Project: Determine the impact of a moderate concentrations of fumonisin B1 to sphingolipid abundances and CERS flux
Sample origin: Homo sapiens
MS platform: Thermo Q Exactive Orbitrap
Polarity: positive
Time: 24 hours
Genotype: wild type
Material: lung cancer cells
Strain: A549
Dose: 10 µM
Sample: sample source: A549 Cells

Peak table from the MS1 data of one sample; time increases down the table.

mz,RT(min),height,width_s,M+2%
1630.102,11.08,9.6e5,4,51
876.291,11.08,6.6e5,4,-
1604.093,11.08,5.2e5,5,-
1761.184,11.08,4.3e5,3,-
776.521,11.08,4.0e5,6,-
1627.091,11.08,3.6e5,7,-
714.543,11.08,3.5e5,8,-
789.575,11.08,3.4e5,6,-
1581.092,11.08,3.0e5,7,-
1603.090,11.08,2.8e5,6,-
734.527,11.08,1.9e5,4,-
549.488,11.08,1.4e5,6,-
688.491,11.09,8.5e5,9,-
1606.101,11.09,7.7e5,6,-
858.280,11.09,5.9e5,5,-
835.530,11.09,3.6e5,4,-
736.585,11.09,3.4e5,6,-
810.526,11.09,3.1e5,11,-
694.481,11.09,2.4e5,4,-
1743.148,11.09,1.8e5,4,-
615.535,11.09,1.6e6,5,-
1671.145,11.09,4.7e5,5,-
517.447,11.09,3.8e5,35,-
851.565,11.09,3.4e5,6,-
1765.137,11.09,2.9e5,4,-
1647.144,11.09,2.6e5,3,-
820.570,11.09,1.9e5,6,-
872.617,11.09,1.6e5,3,-
892.591,11.10,1.1e6,5,-
868.591,11.10,7.2e5,5,-
492.426,11.10,5.4e5,34,-
1667.116,11.10,4.0e5,6,105
760.201,11.10,3.3e5,6,-
802.369,11.10,2.7e5,4,-
786.564,11.10,2.4e5,5,-
890.612,11.10,1.3e5,5,-
753.524,11.11,1.1e6,10,-
750.565,11.11,5.6e5,6,-
712.492,11.11,5.6e5,5,52
760.265,11.11,4.1e5,4,-
686.510,11.11,3.8e5,3,-
547.472,11.11,3.6e5,9,-
1729.128,11.11,3.4e5,8,-
738.544,11.11,2.7e5,9,-
1582.099,11.11,2.5e5,6,-
742.539,11.12,1.2e6,13,-
715.575,11.12,1.0e6,5,20
826.560,11.12,5.9e5,4,-
834.526,11.12,5.3e5,7,-
875.565,11.12,4.9e5,4,-
811.530,11.12,2.6e5,7,-
931.529,11.12,2.5e5,7,-
1690.114,11.12,2.4e5,4,-
1595.110,11.12,2.3e5,7,97
803.592,11.12,2.1e5,2,-
1817.164,11.12,1.9e5,2,-
599.576,11.12,1.8e5,3,-
923.292,11.13,5.2e5,12,-
690.498,11.13,4.0e5,10,-
1666.112,11.13,3.3e5,7,-
1695.144,11.13,2.7e5,5,-
1545.086,11.13,2.0e5,4,-
859.518,11.13,1.9e5,4,-
913.581,11.14,1.7e6,5,21
724.321,11.14,1.5e6,5,-
803.557,11.14,1.0e6,5,-
821.565,11.14,4.4e5,10,-
689.495,11.14,4.2e5,9,-
798.556,11.14,3.1e5,3,-
758.306,11.14,2.4e5,6,-
726.543,11.14,2.2e5,3,-
935.563,11.15,1.2e6,5,-
564.430,11.15,9.8e5,5,-
758.286,11.15,9.1e5,5,-
801.536,11.15,6.6e5,6,-
813.574,11.15,6.0e5,5,-
826.537,11.15,5.1e5,8,-
741.347,11.15,4.6e5,5,-
827.560,11.15,3.7e5,15,-
1594.102,11.15,3.2e5,6,-
798.278,11.15,3.1e5,4,-
751.568,11.15,2.4e5,3,-
820.537,11.15,2.0e5,3,-
721.548,11.16,7.2e5,8,-
516.426,11.16,5.4e5,4,-
547.403,11.16,3.3e5,3,-
807.303,11.16,2.8e5,4,-
700.235,11.16,2.1e5,2,-
748.542,11.16,1.8e5,8,-
368.425,11.16,1.7e5,5,-
838.560,11.16,7.1e5,5,-
788.297,11.16,3.8e5,4,-
924.295,11.16,2.9e5,4,-
589.556,11.16,2.3e5,7,-
898.787,11.16,2.0e5,3,-
914.612,11.17,9.4e5,4,48
756.327,11.17,8.7e5,5,-
891.301,11.17,7.0e5,4,-
791.308,11.17,5.2e5,5,-
830.555,11.17,4.2e5,19,-
919.611,11.17,3.2e5,11,-
1464.894,11.17,2.7e5,3,-
1620.115,11.17,2.7e5,4,-
784.566,11.17,2.3e5,4,-
1486.876,11.17,2.1e5,3,-
493.430,11.17,1.9e5,5,-
874.275,11.18,9.9e5,4,-
693.582,11.18,5.4e5,5,-
812.570,11.18,4.2e5,2,-
593.541,11.18,3.2e5,7,-
901.580,11.18,3.1e5,6,-
853.572,11.18,2.9e5,6,-
829.598,11.18,2.8e5,3,-
827.591,11.18,2.2e5,3,-
768.580,11.19,1.7e6,4,-
790.563,11.19,1.3e6,3,-
691.575,11.19,7.9e5,4,-
741.524,11.19,7.4e5,6,-
894.607,11.19,3.8e5,11,-
1481.922,11.19,3.6e5,5,-
617.550,11.20,7.6e5,9,-
762.507,11.20,7.5e5,6,89
595.560,11.20,7.5e5,5,-
1670.140,11.20,3.7e5,9,-
1479.115,11.20,2.3e5,3,-
760.341,11.21,1.6e6,4,-
764.293,11.21,1.0e6,4,-
734.570,11.21,8.1e5,5,-
802.369,11.21,5.6e5,4,-
1674.179,11.21,3.2e5,3,-
764.560,11.21,3.0e5,5,-
762.544,11.21,2.6e5,3,-
1471.149,11.22,7.1e5,4,79
680.515,11.22,3.2e5,3,-
1795.178,11.22,2.4e5,4,-
657.235,11.22,1.9e5,4,-
878.569,11.23,1.2e6,4,-
1384.090,11.23,5.3e5,3,-
818.595,11.23,4.8e5,4,-
1615.133,11.23,4.4e5,2,-
385.346,11.23,2.7e5,5,-
660.489,11.23,2.5e5,3,-
877.580,11.23,2.5e5,2,-
1102.313,11.23,2.4e5,6,-
645.576,11.23,2.1e5,5,-
636.496,11.23,1.4e6,5,-
1592.147,11.23,1.4e6,5,63
741.532,11.23,9.2e5,3,-
1210.814,11.23,8.9e5,5,43
688.528,11.23,7.6e5,7,-
1426.138,11.23,7.4e5,3,-
666.484,11.23,5.5e5,4,-
1590.132,11.23,4.8e5,5,-
687.572,11.23,3.8e5,3,-
685.565,11.24,1.0e6,4,-
1433.107,11.24,8.5e5,4,63
1421.108,11.24,8.4e5,4,68
1459.122,11.24,7.5e5,3,76
702.578,11.24,3.8e5,6,-
750.544,11.24,2.7e5,9,-
579.535,11.25,1.6e6,7,-
810.576,11.25,1.0e6,5,-
910.630,11.25,7.1e5,5,-
1706.140,11.25,3.3e5,3,-
1483.123,11.26,1.4e6,5,58
776.580,11.26,1.2e6,5,-
913.582,11.26,1.1e6,4,-
918.607,11.26,7.8e5,6,-
1498.092,11.26,4.6e5,8,-
1447.124,11.26,2.4e5,3,-
1522.169,11.26,2.1e5,3,-
641.550,11.27,9.7e5,5,-
1424.070,11.27,9.3e5,5,40
1520.138,11.27,4.9e5,4,-
551.503,11.27,3.9e5,7,-
1101.312,11.27,3.4e5,9,-
724.321,11.28,1.6e6,4,-
1462.086,11.28,1.3e6,5,-
714.506,11.28,9.3e5,8,-
700.573,11.28,4.6e5,5,-
682.562,11.28,4.5e5,3,-
640.588,11.28,4.5e5,7,-
429.373,11.28,3.4e5,4,-
321.174,11.28,3.3e5,10,-
762.543,11.28,3.0e5,4,-
520.509,11.28,2.4e5,5,-
1560.101,11.29,1.1e6,3,49
764.544,11.29,7.2e5,4,-
695.630,11.29,5.5e5,5,-
613.556,11.29,4.9e5,5,-
1510.084,11.29,4.7e5,5,-
1434.053,11.29,4.6e5,3,-
1439.080,11.29,4.6e5,3,-
701.577,11.29,4.0e5,6,-
1429.101,11.29,3.5e5,3,-
744.494,11.30,1.6e6,5,-
1450.086,11.30,1.1e6,5,59
1536.101,11.30,8.6e5,4,-
1619.108,11.30,5.7e5,5,-
677.433,11.30,4.0e5,5,-
